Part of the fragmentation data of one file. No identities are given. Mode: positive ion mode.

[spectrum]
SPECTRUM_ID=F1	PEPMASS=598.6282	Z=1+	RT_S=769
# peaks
picco 268.3041 int. 28, picco 296.3371 int. 42
picco 598.6275 int. 448, picco 598.6314 int. 999
picco 598.6353 int. 486

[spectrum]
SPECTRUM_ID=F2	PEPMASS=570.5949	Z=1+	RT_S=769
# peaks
picco 570.5883 int. 319, picco 570.5921 int. 446
picco 570.5959 int. 999, picco 570.5997 int. 993
picco 570.6034 int. 408, picco 570.6110 int. 429

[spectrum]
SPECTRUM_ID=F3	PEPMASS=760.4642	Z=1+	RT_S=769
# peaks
picco 103.0232 int. 108, picco 105.0703 int. 610
picco 105.0719 int. 999, picco 105.0735 int. 340
picco 105.0768 int. 364, picco 111.0460 int. 109
picco 133.0870 int. 155, picco 133.0888 int. 279
picco 147.0746 int. 96, picco 149.0976 int. 214
picco 225.1266 int. 95, picco 353.2140 int. 96
picco 743.4422 int. 141, picco 760.4547 int. 454
picco 760.4590 int. 660, picco 760.4634 int. 466
picco 760.4677 int. 860, picco 760.4720 int. 542

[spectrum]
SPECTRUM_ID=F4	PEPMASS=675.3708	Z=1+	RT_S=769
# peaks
picco 99.1183 int. 83, picco 101.0613 int. 102
picco 133.0870 int. 93, picco 133.0888 int. 52
picco 142.9434 int. 76, picco 173.1206 int. 106
picco 427.2059 int. 75, picco 484.2715 int. 92
picco 525.2989 int. 76, picco 542.3086 int. 90
picco 547.2991 int. 67, picco 639.4694 int. 84
picco 658.4782 int. 90, picco 673.4526 int. 92
picco 673.5346 int. 62, picco 675.3691 int. 751
picco 675.3732 int. 283, picco 675.3773 int. 999

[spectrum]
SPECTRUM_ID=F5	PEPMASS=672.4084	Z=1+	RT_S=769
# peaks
picco 105.0671 int. 131, picco 105.0703 int. 999
picco 105.0719 int. 882, picco 105.0735 int. 136
picco 121.0658 int. 156, picco 122.0694 int. 117
picco 129.0759 int. 90, picco 132.0898 int. 94
picco 133.0888 int. 191, picco 177.1147 int. 123
picco 395.2622 int. 106, picco 539.1154 int. 144
picco 655.3837 int. 203, picco 655.3878 int. 126
picco 670.4172 int. 137, picco 672.4032 int. 275
picco 672.4073 int. 377, picco 672.4155 int. 877

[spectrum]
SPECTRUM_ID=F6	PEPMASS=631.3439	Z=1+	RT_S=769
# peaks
picco 133.0542 int. 200, picco 137.0613 int. 181
picco 142.9415 int. 200, picco 281.1428 int. 113
picco 411.2167 int. 215, picco 546.0318 int. 181
picco 547.2178 int. 249, picco 617.4361 int. 196
picco 629.3436 int. 41, picco 629.4744 int. 245
picco 631.3393 int. 350, picco 631.3433 int. 999
picco 631.3472 int. 170

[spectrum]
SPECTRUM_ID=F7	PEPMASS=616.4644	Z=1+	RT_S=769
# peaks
picco 103.0456 int. 157, picco 133.0888 int. 88
picco 177.1105 int. 115, picco 177.1147 int. 95
picco 179.0675 int. 97, picco 216.9254 int. 115
picco 217.1069 int. 104, picco 239.1523 int. 100
picco 415.2610 int. 155, picco 549.1566 int. 92
picco 599.4359 int. 192, picco 599.4398 int. 94
picco 614.4750 int. 104, picco 614.4868 int. 95
picco 616.4587 int. 171, picco 616.4626 int. 999
picco 616.4666 int. 660, picco 616.4705 int. 430

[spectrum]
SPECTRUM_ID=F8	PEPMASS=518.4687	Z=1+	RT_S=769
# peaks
picco 98.0873 int. 63, picco 111.0909 int. 44
picco 198.1465 int. 21, picco 198.1509 int. 53
picco 211.1802 int. 87, picco 211.1848 int. 101
picco 309.2800 int. 68, picco 484.3828 int. 48
picco 518.4615 int. 171, picco 518.4687 int. 736
picco 518.4723 int. 999, picco 518.4759 int. 331

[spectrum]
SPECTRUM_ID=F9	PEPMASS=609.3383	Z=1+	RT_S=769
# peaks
picco 105.0703 int. 7, picco 609.3424 int. 999

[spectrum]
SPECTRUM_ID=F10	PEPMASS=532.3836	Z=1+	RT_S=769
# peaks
picco 114.0654 int. 182, picco 121.0693 int. 120
picco 133.0906 int. 152, picco 135.1201 int. 129
picco 142.9415 int. 235, picco 149.0996 int. 122
picco 175.1015 int. 138, picco 292.9465 int. 129
picco 307.2657 int. 184, picco 321.2662 int. 133
picco 403.2381 int. 161, picco 515.3573 int. 164
picco 515.3609 int. 354, picco 515.3645 int. 248
picco 525.4112 int. 122, picco 532.3816 int. 274
picco 532.3853 int. 999, picco 532.3889 int. 290

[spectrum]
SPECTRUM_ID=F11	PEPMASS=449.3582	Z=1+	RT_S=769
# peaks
picco 97.0788 int. 355, picco 151.1384 int. 151
picco 250.2108 int. 294, picco 306.2305 int. 412
picco 380.3257 int. 86, picco 405.3606 int. 41
picco 405.3829 int. 232, picco 449.3597 int. 946
picco 449.3631 int. 999

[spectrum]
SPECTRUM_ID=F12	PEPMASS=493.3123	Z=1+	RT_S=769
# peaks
picco 112.0524 int. 81, picco 141.0547 int. 108
picco 142.0606 int. 27, picco 142.0643 int. 42
picco 155.0725 int. 136, picco 156.0797 int. 77
picco 169.0877 int. 54, picco 183.1036 int. 73
picco 235.8403 int. 29, picco 243.1252 int. 92
picco 393.2729 int. 57, picco 429.2268 int. 61
picco 454.1695 int. 60, picco 493.3097 int. 212
picco 493.3132 int. 562, picco 493.3167 int. 999

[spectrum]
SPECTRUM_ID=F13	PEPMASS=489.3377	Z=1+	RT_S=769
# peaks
picco 117.0705 int. 35, picco 128.0707 int. 16
picco 196.9848 int. 58, picco 225.1503 int. 36
picco 383.2498 int. 30, picco 413.1866 int. 36
picco 487.3575 int. 88, picco 487.3610 int. 36
picco 489.3411 int. 376, picco 489.3446 int. 999

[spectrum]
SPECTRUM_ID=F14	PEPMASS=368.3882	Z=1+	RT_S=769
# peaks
picco 102.0918 int. 30, picco 107.0853 int. 33
picco 111.1192 int. 36, picco 116.1082 int. 54
picco 130.1590 int. 46, picco 130.1626 int. 23
picco 256.2687 int. 21, picco 312.3334 int. 22
picco 368.3925 int. 999

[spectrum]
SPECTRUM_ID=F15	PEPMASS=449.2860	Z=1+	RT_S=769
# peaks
picco 107.0476 int. 55, picco 111.0426 int. 31
picco 127.0373 int. 80, picco 127.0391 int. 59
picco 133.0432 int. 62, picco 147.0823 int. 61
picco 213.1297 int. 28, picco 367.1924 int. 23
picco 411.2135 int. 62, picco 417.1793 int. 110
picco 447.3087 int. 22, picco 449.2827 int. 211
picco 449.2860 int. 632, picco 449.2894 int. 999

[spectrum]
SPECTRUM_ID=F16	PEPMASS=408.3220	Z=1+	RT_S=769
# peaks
picco 109.1012 int. 68, picco 110.1054 int. 72
picco 111.0943 int. 61, picco 119.0882 int. 58
picco 136.1120 int. 80, picco 137.1149 int. 86
picco 198.1465 int. 77, picco 198.1531 int. 58
picco 198.1554 int. 53, picco 205.1611 int. 52
picco 211.1825 int. 70, picco 211.1848 int. 151
picco 211.1871 int. 50, picco 368.0590 int. 60
picco 373.2614 int. 64, picco 408.3185 int. 163
picco 408.3217 int. 463, picco 408.3249 int. 999

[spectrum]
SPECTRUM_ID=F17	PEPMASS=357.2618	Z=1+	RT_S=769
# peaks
picco 243.0981 int. 22, picco 301.1744 int. 12
picco 357.2617 int. 999, picco 357.2646 int. 341

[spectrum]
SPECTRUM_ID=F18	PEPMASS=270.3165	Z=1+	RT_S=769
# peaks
picco 186.2238 int. 22, picco 186.2259 int. 6
picco 270.3165 int. 165, picco 270.3191 int. 999

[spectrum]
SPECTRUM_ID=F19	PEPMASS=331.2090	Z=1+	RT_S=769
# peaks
picco 99.0443 int. 75, picco 179.0886 int. 63
picco 189.0095 int. 30, picco 218.8591 int. 11
picco 230.1118 int. 50, picco 263.1240 int. 62
picco 273.0750 int. 45, picco 287.0933 int. 52
picco 288.0473 int. 68, picco 288.0848 int. 70
picco 331.2044 int. 210, picco 331.2073 int. 295
picco 331.2102 int. 691, picco 331.2130 int. 999

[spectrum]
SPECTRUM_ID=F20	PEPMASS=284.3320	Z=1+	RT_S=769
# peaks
picco 284.2967 int. 25, picco 284.2994 int. 67
picco 284.3020 int. 33, picco 284.3313 int. 517
picco 284.3340 int. 999, picco 284.3367 int. 309

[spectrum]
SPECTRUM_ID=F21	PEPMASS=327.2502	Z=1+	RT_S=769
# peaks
picco 97.1069 int. 122, picco 109.1028 int. 88
picco 117.0740 int. 143, picco 145.0901 int. 173
picco 165.1694 int. 88, picco 327.2476 int. 148
picco 327.2504 int. 225, picco 327.2533 int. 999

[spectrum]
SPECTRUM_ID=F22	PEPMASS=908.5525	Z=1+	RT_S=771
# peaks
picco 105.0687 int. 427, picco 105.0703 int. 999
picco 105.0719 int. 589, picco 117.0876 int. 234
picco 131.0873 int. 279, picco 133.0870 int. 699
picco 133.0906 int. 265, picco 177.1168 int. 307
picco 216.9254 int. 369, picco 251.1440 int. 238
picco 255.1694 int. 313, picco 478.2845 int. 269
picco 809.5683 int. 258, picco 841.4538 int. 231
picco 841.7380 int. 265, picco 908.5484 int. 737
picco 908.5532 int. 982, picco 908.5579 int. 351

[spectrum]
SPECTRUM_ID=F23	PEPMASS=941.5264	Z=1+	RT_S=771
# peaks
picco 106.0770 int. 121, picco 107.9701 int. 170
picco 164.9218 int. 110, picco 277.1297 int. 115
picco 438.9591 int. 87, picco 603.3111 int. 85
picco 720.5181 int. 59, picco 771.4891 int. 98
picco 775.3697 int. 20, picco 795.9661 int. 89
picco 803.4200 int. 53, picco 939.5069 int. 50
picco 939.5747 int. 167, picco 939.6958 int. 92
picco 941.5230 int. 999

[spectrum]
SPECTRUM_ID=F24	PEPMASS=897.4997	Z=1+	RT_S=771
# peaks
picco 103.0408 int. 87, picco 243.0217 int. 110
picco 674.1295 int. 35, picco 722.3390 int. 67
picco 730.4098 int. 30, picco 895.3737 int. 97
picco 895.4730 int. 21, picco 895.5486 int. 12
picco 897.4981 int. 999, picco 897.5123 int. 311

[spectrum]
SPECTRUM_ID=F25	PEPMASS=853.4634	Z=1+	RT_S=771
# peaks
picco 102.0662 int. 158, picco 737.2806 int. 144
picco 737.4136 int. 188, picco 771.2126 int. 214
picco 805.2396 int. 84, picco 851.4673 int. 151
picco 853.4698 int. 999

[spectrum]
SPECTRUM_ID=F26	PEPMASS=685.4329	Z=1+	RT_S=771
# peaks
picco 102.1269 int. 50, picco 218.1140 int. 61
picco 415.2610 int. 37, picco 609.4048 int. 36
picco 683.5993 int. 73, picco 685.4350 int. 333
picco 685.4391 int. 999

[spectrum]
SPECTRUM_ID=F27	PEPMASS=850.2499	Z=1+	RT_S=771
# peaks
picco 147.0670 int. 145, picco 207.0350 int. 148
picco 223.0685 int. 321, picco 355.0667 int. 208
picco 355.0756 int. 195, picco 356.0709 int. 100
picco 371.1030 int. 999, picco 372.1083 int. 257
picco 373.0996 int. 171, picco 390.1110 int. 104
picco 445.1222 int. 409, picco 446.1230 int. 406
picco 447.1182 int. 99, picco 503.1118 int. 150
picco 519.1454 int. 124, picco 521.1384 int. 114
picco 815.2164 int. 145, picco 850.2550 int. 763

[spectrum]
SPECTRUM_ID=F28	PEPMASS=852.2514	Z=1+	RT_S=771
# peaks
picco 147.0670 int. 270, picco 149.0455 int. 452
picco 223.0638 int. 282, picco 223.0685 int. 353
picco 355.0726 int. 477, picco 371.1000 int. 536
picco 371.1061 int. 813, picco 372.1022 int. 999
picco 373.1027 int. 417, picco 429.0926 int. 406
picco 445.1189 int. 582, picco 445.1288 int. 348
picco 446.1230 int. 296, picco 504.1012 int. 238
picco 519.1418 int. 406, picco 815.2075 int. 316
picco 850.2550 int. 634, picco 852.2514 int. 637

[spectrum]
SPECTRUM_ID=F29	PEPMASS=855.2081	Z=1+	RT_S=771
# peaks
picco 223.0638 int. 698, picco 358.0716 int. 408
picco 371.1030 int. 195, picco 446.1263 int. 308
picco 447.1248 int. 371, picco 581.1342 int. 327
picco 616.1998 int. 251, picco 651.1670 int. 352
picco 689.0474 int. 352, picco 818.1835 int. 371
picco 819.2099 int. 377, picco 821.2103 int. 226
picco 853.2390 int. 270, picco 853.2436 int. 245
picco 855.2065 int. 999, picco 855.2111 int. 572
picco 855.2158 int. 427, picco 855.2204 int. 502

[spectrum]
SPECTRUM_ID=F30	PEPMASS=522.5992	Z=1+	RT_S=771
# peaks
picco 270.3243 int. 102, picco 522.5933 int. 736
picco 522.5969 int. 259, picco 522.6005 int. 862
picco 522.6041 int. 999

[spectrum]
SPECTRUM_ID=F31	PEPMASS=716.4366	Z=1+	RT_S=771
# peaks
picco 105.0363 int. 157, picco 105.0703 int. 537
picco 105.0719 int. 999, picco 106.0738 int. 206
picco 121.0658 int. 349, picco 121.0675 int. 189
picco 131.0711 int. 157, picco 133.0906 int. 180
picco 147.0823 int. 171, picco 551.3250 int. 119
picco 568.2579 int. 141, picco 595.3379 int. 107
picco 595.3572 int. 124, picco 699.4108 int. 170
picco 700.4351 int. 118, picco 716.4348 int. 474
picco 716.4391 int. 712, picco 716.4433 int. 355

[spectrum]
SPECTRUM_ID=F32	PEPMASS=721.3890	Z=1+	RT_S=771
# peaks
picco 107.9685 int. 101, picco 142.0643 int. 161
picco 165.9279 int. 107, picco 170.0961 int. 164
picco 306.2001 int. 143, picco 537.6634 int. 196
picco 556.1219 int. 127, picco 592.2227 int. 52
picco 652.2401 int. 85, picco 685.3233 int. 99
picco 719.3733 int. 89, picco 719.3945 int. 79
picco 719.4411 int. 129, picco 719.4496 int. 63
picco 721.3837 int. 739, picco 721.3879 int. 369
picco 721.3922 int. 999, picco 721.3965 int. 981

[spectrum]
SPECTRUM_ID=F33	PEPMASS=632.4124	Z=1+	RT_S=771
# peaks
picco 129.1029 int. 361, picco 217.1279 int. 273
picco 265.1709 int. 278, picco 335.0693 int. 273
picco 417.2826 int. 129, picco 429.2955 int. 433
picco 439.1478 int. 252, picco 499.2627 int. 206
picco 581.3285 int. 443, picco 583.3344 int. 258
picco 591.1541 int. 134, picco 618.4338 int. 232
picco 630.4859 int. 381, picco 630.6605 int. 67
picco 632.4118 int. 453, picco 632.4158 int. 999
picco 632.4197 int. 639

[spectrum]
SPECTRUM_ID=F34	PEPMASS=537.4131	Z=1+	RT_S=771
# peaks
picco 95.0868 int. 80, picco 130.1608 int. 275
picco 131.1633 int. 278, picco 229.0702 int. 198
picco 283.2718 int. 108, picco 492.4326 int. 181
picco 492.4396 int. 153, picco 498.3662 int. 167
picco 537.4069 int. 679, picco 537.4106 int. 459
picco 537.4142 int. 999, picco 537.4179 int. 351

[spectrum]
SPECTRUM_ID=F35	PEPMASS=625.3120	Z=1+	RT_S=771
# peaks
picco 125.0962 int. 126, picco 171.1034 int. 123
picco 371.1000 int. 115, picco 390.2015 int. 95
picco 430.2488 int. 130, picco 455.2512 int. 123
picco 456.2565 int. 74, picco 491.1360 int. 111
picco 557.1659 int. 76, picco 593.1113 int. 106
picco 623.3322 int. 221, picco 623.3796 int. 139
picco 623.4072 int. 117, picco 625.3065 int. 212
picco 625.3104 int. 999, picco 625.3144 int. 837
picco 625.3184 int. 670

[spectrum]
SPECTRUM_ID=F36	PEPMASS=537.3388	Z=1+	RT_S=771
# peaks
picco 127.0427 int. 123, picco 156.0777 int. 69
picco 186.0858 int. 104, picco 186.0879 int. 59
picco 383.0858 int. 26, picco 411.2135 int. 64
picco 454.4929 int. 12, picco 537.3373 int. 505
picco 537.3409 int. 436, picco 537.3446 int. 999

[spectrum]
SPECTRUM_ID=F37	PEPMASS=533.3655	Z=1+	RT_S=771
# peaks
picco 121.0675 int. 32, picco 153.1284 int. 41
picco 177.0916 int. 96, picco 342.1616 int. 53
picco 407.1475 int. 83, picco 465.1090 int. 58
picco 469.3788 int. 59, picco 491.1185 int. 46
picco 531.2592 int. 97, picco 531.3976 int. 73
picco 533.3592 int. 185, picco 533.3629 int. 305
picco 533.3665 int. 427, picco 533.3702 int. 999

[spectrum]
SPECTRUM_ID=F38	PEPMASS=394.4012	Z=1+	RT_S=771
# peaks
picco 96.0787 int. 352, picco 100.0771 int. 317
picco 111.0809 int. 348, picco 128.1082 int. 348
picco 130.1608 int. 839, picco 151.1015 int. 415
picco 169.1843 int. 335, picco 212.2010 int. 254
picco 394.3987 int. 999

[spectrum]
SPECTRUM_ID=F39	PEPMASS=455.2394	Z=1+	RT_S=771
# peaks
picco 104.0474 int. 55, picco 107.0100 int. 39
picco 129.0041 int. 42, picco 142.9377 int. 74
picco 142.9396 int. 65, picco 142.9415 int. 17
picco 145.1016 int. 46, picco 171.1406 int. 31
picco 321.2435 int. 33, picco 371.1609 int. 48
picco 385.1826 int. 37, picco 388.1440 int. 41
picco 432.2835 int. 26, picco 437.3515 int. 33
picco 455.2377 int. 131, picco 455.2411 int. 384
picco 455.2444 int. 999

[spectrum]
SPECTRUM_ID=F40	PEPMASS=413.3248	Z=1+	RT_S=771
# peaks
picco 119.0693 int. 86, picco 127.1513 int. 56
picco 133.0906 int. 82, picco 183.1078 int. 65
picco 271.1564 int. 58, picco 347.1460 int. 11
picco 349.3105 int. 45, picco 371.1609 int. 176
picco 371.1639 int. 50, picco 371.1670 int. 203
picco 371.1700 int. 175, picco 372.1693 int. 46
picco 373.1607 int. 60, picco 373.1760 int. 65
picco 391.1760 int. 75, picco 413.3215 int. 270
picco 413.3247 int. 639, picco 413.3279 int. 999

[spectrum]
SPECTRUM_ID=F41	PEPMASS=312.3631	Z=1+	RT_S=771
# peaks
picco 312.0514 int. 8, picco 312.3278 int. 41
picco 312.3306 int. 21, picco 312.3334 int. 30
picco 312.3362 int. 28, picco 312.3641 int. 383
picco 312.3669 int. 999, picco 312.3697 int. 256

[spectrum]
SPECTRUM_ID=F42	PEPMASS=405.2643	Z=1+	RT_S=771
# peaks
picco 129.0562 int. 109, picco 168.0844 int. 87
picco 325.2780 int. 76, picco 339.1633 int. 16
picco 405.2620 int. 999

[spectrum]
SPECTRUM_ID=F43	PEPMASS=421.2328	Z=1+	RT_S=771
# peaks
picco 101.0613 int. 14, picco 204.0535 int. 11
picco 225.2001 int. 10, picco 321.1444 int. 39
picco 421.2366 int. 999

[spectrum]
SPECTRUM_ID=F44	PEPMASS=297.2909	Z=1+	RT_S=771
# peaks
picco 97.1006 int. 442, picco 98.1045 int. 285
picco 184.2129 int. 374, picco 186.2259 int. 870
picco 225.2642 int. 428, picco 254.2766 int. 272
picco 254.2791 int. 374, picco 254.2842 int. 462
picco 254.2943 int. 380, picco 256.2662 int. 619
picco 280.2664 int. 557, picco 282.2833 int. 387
picco 297.2900 int. 999, picco 297.2927 int. 890

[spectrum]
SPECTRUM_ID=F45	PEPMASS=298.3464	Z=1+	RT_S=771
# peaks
picco 100.1103 int. 46, picco 186.2281 int. 64
picco 214.2570 int. 25, picco 254.2867 int. 54
picco 254.2892 int. 47, picco 268.2679 int. 46
picco 298.3454 int. 311, picco 298.3481 int. 361
picco 298.3509 int. 999

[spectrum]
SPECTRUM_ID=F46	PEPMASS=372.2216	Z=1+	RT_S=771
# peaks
picco 131.0747 int. 372, picco 133.0870 int. 999
picco 143.0114 int. 417, picco 143.0473 int. 230
picco 147.1091 int. 328, picco 161.0844 int. 396
picco 286.9969 int. 344, picco 290.9942 int. 247
picco 304.0140 int. 409, picco 313.1662 int. 320
picco 314.1709 int. 222, picco 327.1989 int. 178
picco 327.2018 int. 773, picco 327.2075 int. 117
picco 327.2961 int. 44, picco 355.1977 int. 720

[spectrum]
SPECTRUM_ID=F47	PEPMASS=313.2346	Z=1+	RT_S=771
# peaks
picco 173.0852 int. 30, picco 297.0367 int. 37
picco 313.2333 int. 263, picco 313.2361 int. 999
picco 313.2389 int. 694

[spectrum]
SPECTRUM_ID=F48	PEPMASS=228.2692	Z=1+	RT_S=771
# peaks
picco 116.1473 int. 126, picco 185.2137 int. 79
picco 228.2697 int. 632, picco 228.2721 int. 999

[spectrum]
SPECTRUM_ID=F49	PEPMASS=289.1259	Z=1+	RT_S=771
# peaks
picco 97.0072 int. 39, picco 115.9652 int. 39
picco 200.2407 int. 15, picco 259.1175 int. 40
picco 289.1237 int. 243, picco 289.1264 int. 462
picco 289.1291 int. 999

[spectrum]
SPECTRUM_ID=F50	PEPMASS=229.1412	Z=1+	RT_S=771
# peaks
picco 228.4082 int. 31, picco 229.1420 int. 311
picco 229.1444 int. 999, picco 229.1468 int. 179

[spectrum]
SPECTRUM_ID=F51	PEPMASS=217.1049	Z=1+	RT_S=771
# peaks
picco 217.1046 int. 875, picco 217.1069 int. 846
picco 217.1093 int. 999, picco 217.5309 int. 48

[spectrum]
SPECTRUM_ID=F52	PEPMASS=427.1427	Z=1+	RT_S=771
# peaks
picco 99.0066 int. 329, picco 103.0167 int. 121
picco 129.0149 int. 221, picco 158.9654 int. 489
picco 158.9674 int. 441, picco 165.0151 int. 52
picco 190.9044 int. 242, picco 216.9230 int. 208
picco 226.9489 int. 225, picco 234.8923 int. 229
picco 268.8221 int. 190, picco 288.8900 int. 156
picco 318.9873 int. 298, picco 386.7069 int. 99
picco 427.1405 int. 186, picco 427.1438 int. 999
picco 427.1471 int. 939

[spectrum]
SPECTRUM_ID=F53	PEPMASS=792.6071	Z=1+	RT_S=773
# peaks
picco 128.1458 int. 82, picco 129.0562 int. 15
picco 129.1029 int. 39, picco 129.1496 int. 26
picco 130.0977 int. 51, picco 130.1608 int. 999
picco 130.9571 int. 15, picco 131.1652 int. 50
picco 132.1407 int. 15, picco 132.9831 int. 23
picco 160.1171 int. 17, picco 163.1549 int. 23
picco 197.0491 int. 22, picco 371.1639 int. 17
picco 604.4761 int. 21, picco 790.6073 int. 20
picco 792.6080 int. 34, picco 792.6169 int. 31

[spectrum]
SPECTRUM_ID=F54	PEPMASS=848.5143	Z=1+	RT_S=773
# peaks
picco 105.0687 int. 177, picco 105.0719 int. 973
picco 105.0735 int. 330, picco 106.0754 int. 213
picco 121.0658 int. 191, picco 131.0946 int. 177
picco 133.0851 int. 220, picco 133.0870 int. 473
picco 134.0934 int. 177, picco 135.1035 int. 184
picco 149.0996 int. 201, picco 175.1015 int. 177
picco 654.4658 int. 198, picco 848.5049 int. 516
picco 848.5095 int. 564, picco 848.5141 int. 301
picco 848.5187 int. 758, picco 848.5233 int. 999

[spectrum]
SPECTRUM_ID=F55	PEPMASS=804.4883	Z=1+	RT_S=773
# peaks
picco 105.0703 int. 933, picco 105.0719 int. 207
picco 105.0735 int. 339, picco 105.0833 int. 348
picco 121.0693 int. 555, picco 133.0888 int. 290
picco 133.0906 int. 286, picco 147.0804 int. 251
picco 147.0823 int. 339, picco 199.1800 int. 260
picco 579.3566 int. 229, picco 797.5630 int. 246
picco 802.4976 int. 229, picco 804.4820 int. 471
picco 804.4865 int. 858, picco 804.4909 int. 286
picco 804.4954 int. 999, picco 804.4999 int. 361

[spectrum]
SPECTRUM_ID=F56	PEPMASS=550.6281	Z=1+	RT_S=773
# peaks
picco 530.2180 int. 9, picco 550.6277 int. 344
picco 550.6314 int. 999, picco 550.6351 int. 983

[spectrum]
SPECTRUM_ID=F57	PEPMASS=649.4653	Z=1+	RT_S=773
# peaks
picco 97.0991 int. 36, picco 125.0980 int. 94
picco 127.1157 int. 46, picco 171.1054 int. 75
picco 211.0975 int. 74, picco 307.2657 int. 97
picco 465.3203 int. 60, picco 606.0351 int. 69
picco 647.4543 int. 97, picco 647.4825 int. 81
picco 647.4986 int. 116, picco 649.4624 int. 500
picco 649.4745 int. 999

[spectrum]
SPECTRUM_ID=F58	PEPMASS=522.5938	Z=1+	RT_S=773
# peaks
picco 522.0010 int. 18, picco 522.4271 int. 21
picco 522.5933 int. 694, picco 522.6041 int. 999
picco 522.9799 int. 109

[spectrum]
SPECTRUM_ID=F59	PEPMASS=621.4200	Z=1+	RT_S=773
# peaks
picco 103.0135 int. 120, picco 105.0703 int. 89
picco 105.0719 int. 82, picco 119.0848 int. 94
picco 121.0640 int. 151, picco 142.0606 int. 95
picco 149.0996 int. 99, picco 177.1063 int. 119
picco 603.4120 int. 249, picco 604.4178 int. 84
picco 619.4246 int. 72, picco 619.4363 int. 138
picco 619.4482 int. 100, picco 619.4521 int. 73
picco 619.4600 int. 74, picco 619.5032 int. 73
picco 621.4123 int. 176, picco 621.4202 int. 999

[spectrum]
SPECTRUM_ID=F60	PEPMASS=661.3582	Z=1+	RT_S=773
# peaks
picco 106.9708 int. 142, picco 117.0928 int. 152
picco 167.1433 int. 216, picco 229.1420 int. 134
picco 243.1794 int. 166, picco 330.2245 int. 276
picco 457.1886 int. 194, picco 515.2497 int. 148
picco 516.1181 int. 182, picco 599.1573 int. 140
picco 634.4163 int. 142, picco 656.4036 int. 358
picco 657.3797 int. 174, picco 659.3381 int. 264
picco 661.3523 int. 370, picco 661.3564 int. 999
picco 661.3604 int. 340, picco 661.3645 int. 739

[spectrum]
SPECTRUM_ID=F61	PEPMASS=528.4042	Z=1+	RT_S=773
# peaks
picco 130.1608 int. 999, picco 131.1652 int. 40
picco 134.9530 int. 19, picco 526.3896 int. 16
picco 528.3965 int. 43

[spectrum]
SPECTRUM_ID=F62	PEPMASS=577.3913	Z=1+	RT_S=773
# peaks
picco 121.1023 int. 86, picco 316.1852 int. 67
picco 365.1785 int. 59, picco 447.2585 int. 59
picco 451.1604 int. 29, picco 451.1671 int. 50
picco 475.2343 int. 32, picco 494.1489 int. 41
picco 511.1114 int. 21, picco 518.2420 int. 36
picco 559.3801 int. 90, picco 559.3838 int. 48
picco 559.3987 int. 42, picco 559.4099 int. 52
picco 577.3879 int. 221, picco 577.3917 int. 164
picco 577.3955 int. 999, picco 577.3993 int. 458

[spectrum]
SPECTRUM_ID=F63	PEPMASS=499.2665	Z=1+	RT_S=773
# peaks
picco 101.0724 int. 96, picco 102.1253 int. 49
picco 102.1269 int. 43, picco 102.1301 int. 57
picco 107.0084 int. 51, picco 111.1192 int. 44
picco 142.9396 int. 98, picco 142.9415 int. 84
picco 142.9434 int. 110, picco 288.2619 int. 63
picco 383.1632 int. 71, picco 399.2560 int. 54
picco 454.2874 int. 51, picco 481.3721 int. 57
picco 481.3791 int. 90, picco 499.2627 int. 198
picco 499.2697 int. 999, picco 499.2733 int. 466

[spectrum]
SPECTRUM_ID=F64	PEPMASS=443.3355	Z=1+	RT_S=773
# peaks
picco 98.9846 int. 130, picco 187.0744 int. 72
picco 199.0729 int. 79, picco 199.0774 int. 72
picco 200.0775 int. 82, picco 299.1675 int. 486
picco 315.1941 int. 72, picco 343.1942 int. 72
picco 360.1918 int. 114, picco 382.2049 int. 88
picco 383.1694 int. 68, picco 383.3705 int. 68
picco 399.2560 int. 685, picco 400.2480 int. 65
picco 400.2544 int. 103, picco 427.3071 int. 64
picco 443.3336 int. 999, picco 443.3403 int. 707

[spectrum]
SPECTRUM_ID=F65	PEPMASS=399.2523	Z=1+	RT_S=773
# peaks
picco 144.9836 int. 500, picco 271.1590 int. 336
picco 327.2704 int. 311, picco 357.1511 int. 999
picco 358.1523 int. 475, picco 359.2118 int. 508
picco 360.1408 int. 377, picco 360.1948 int. 581
picco 364.3274 int. 90, picco 376.2318 int. 459

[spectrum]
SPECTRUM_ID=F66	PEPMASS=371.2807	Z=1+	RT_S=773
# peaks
picco 105.0557 int. 75, picco 118.0678 int. 96
picco 133.0906 int. 968, picco 134.0970 int. 142
picco 135.0999 int. 53, picco 164.1090 int. 83
picco 165.0821 int. 74, picco 192.1181 int. 170
picco 241.1579 int. 28, picco 280.0945 int. 83
picco 288.1492 int. 13, picco 329.2087 int. 42
picco 371.2796 int. 999

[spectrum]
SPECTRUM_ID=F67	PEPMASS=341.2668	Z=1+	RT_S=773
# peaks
picco 95.0868 int. 134, picco 278.2489 int. 152
picco 305.2220 int. 169, picco 341.2648 int. 251
picco 341.2677 int. 999, picco 341.2707 int. 318

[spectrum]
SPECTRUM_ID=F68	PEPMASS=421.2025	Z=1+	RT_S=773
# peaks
picco 96.9232 int. 46, picco 107.9685 int. 41
picco 256.0967 int. 45, picco 269.0683 int. 23
picco 296.0026 int. 78, picco 336.9667 int. 146
picco 338.9683 int. 32, picco 347.1695 int. 71
picco 354.0252 int. 32, picco 375.1261 int. 66
picco 419.1376 int. 22, picco 419.2476 int. 64
picco 421.2009 int. 365, picco 421.2042 int. 999
picco 421.2074 int. 690

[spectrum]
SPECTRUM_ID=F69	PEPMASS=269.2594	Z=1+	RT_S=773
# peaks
picco 97.1038 int. 48, picco 100.1135 int. 246
picco 100.1151 int. 144, picco 102.1269 int. 35
picco 102.1285 int. 183, picco 102.1301 int. 106
picco 102.1317 int. 73, picco 104.0329 int. 40
picco 114.1312 int. 19, picco 139.1524 int. 54
picco 184.2108 int. 128, picco 186.2216 int. 333
picco 186.2238 int. 499, picco 186.2259 int. 999
picco 240.0182 int. 55, picco 267.2310 int. 28
picco 269.2601 int. 76, picco 269.2627 int. 61

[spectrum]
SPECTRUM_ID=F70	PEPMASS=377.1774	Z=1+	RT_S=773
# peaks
picco 118.0489 int. 31, picco 132.9867 int. 59
picco 133.0323 int. 64, picco 147.9979 int. 78
picco 173.9803 int. 85, picco 219.8890 int. 86
picco 242.0078 int. 59, picco 242.8517 int. 33
picco 303.1439 int. 24, picco 377.1796 int. 342
picco 377.1826 int. 999

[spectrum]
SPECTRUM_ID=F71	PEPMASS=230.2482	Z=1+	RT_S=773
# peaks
picco 212.2425 int. 55, picco 212.2471 int. 55
picco 230.2485 int. 836, picco 230.2509 int. 999

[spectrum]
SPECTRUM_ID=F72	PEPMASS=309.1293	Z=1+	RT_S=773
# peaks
picco 130.0292 int. 47, picco 153.0932 int. 61
picco 183.0074 int. 115, picco 204.0625 int. 42
picco 249.0373 int. 29, picco 295.9863 int. 65
picco 309.1272 int. 204, picco 309.1299 int. 356
picco 309.1327 int. 999

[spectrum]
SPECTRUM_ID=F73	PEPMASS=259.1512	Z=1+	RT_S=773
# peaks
picco 113.9726 int. 114, picco 198.1198 int. 107
picco 198.9860 int. 124, picco 198.9993 int. 114
picco 238.0709 int. 157, picco 259.1531 int. 999

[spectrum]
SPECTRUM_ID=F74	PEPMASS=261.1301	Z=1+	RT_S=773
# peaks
picco 260.9088 int. 19, picco 261.1079 int. 44
picco 261.1309 int. 340, picco 261.1335 int. 999
picco 261.1360 int. 130

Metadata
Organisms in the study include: Penicillium atramentosum, Vibrio cholerae O1 biovar El Tor
Instrument: timsTOF fleX
Preparation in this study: LC-TIMS-MS/MS and MALDI-TIMS-qTOF imaging on a timsTOF fleX; samples at 1 mg/mL in methanol.
Method: timsTOF fleX
Title: TIMSCONVERT Raw Data LC-TIMS-MS/MS MALDI-TIMS-qTOF-DD MAALDI-TIMS-qTOF-IMS
Tags: timsconvert, penicillium, vibrio cholerae
Repository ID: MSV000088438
